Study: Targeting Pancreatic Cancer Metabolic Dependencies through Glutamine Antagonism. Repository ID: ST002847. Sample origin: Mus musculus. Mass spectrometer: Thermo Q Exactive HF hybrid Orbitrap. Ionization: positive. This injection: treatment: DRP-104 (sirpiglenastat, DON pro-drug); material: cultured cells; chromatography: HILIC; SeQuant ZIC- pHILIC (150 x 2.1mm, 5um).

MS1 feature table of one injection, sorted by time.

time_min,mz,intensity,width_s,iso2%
11.35,307.025,6.0e4,14,-
11.35,445.163,5.4e4,18,-
11.35,156.112,3.9e4,16,-
11.37,122.027,1.7e5,10,-
11.37,145.985,1.1e5,16,-
11.37,330.138,1.0e5,18,-
11.37,295.101,4.7e4,14,-
11.37,546.181,4.5e4,11,-
11.37,198.097,3.8e4,9,-
11.37,304.161,3.6e4,12,-
11.40,462.156,5.1e4,11,-
11.40,193.134,4.3e4,24,-
11.42,336.086,2.3e5,5,-
11.42,168.069,2.2e5,16,-
11.42,125.000,2.1e5,8,-
11.42,144.066,1.2e5,5,-
11.42,88.076,1.0e5,10,-
11.42,122.084,9.5e4,14,-
11.42,120.081,8.4e4,8,-
11.42,211.366,7.1e4,7,-
11.42,371.315,7.1e4,8,-
11.42,88.113,6.4e4,26,-
11.42,212.828,6.3e4,21,-
11.42,152.057,4.6e4,31,-
11.42,112.023,4.6e4,15,-
11.42,103.051,4.3e4,7,-
11.42,124.087,4.3e4,20,-
11.42,91.055,4.0e4,12,-
11.42,138.055,3.9e4,7,-
11.44,259.092,8.4e4,17,-
11.44,147.141,5.1e4,5,-
11.44,76.022,4.9e4,18,-
11.44,202.180,3.7e4,18,-
11.46,130.076,2.1e5,6,-
11.46,541.159,1.8e5,11,-
11.46,352.054,1.5e5,14,-
11.46,151.048,1.3e5,16,-
11.46,103.956,1.2e5,20,-
11.46,92.017,1.1e5,12,-
11.46,152.032,8.6e4,10,-
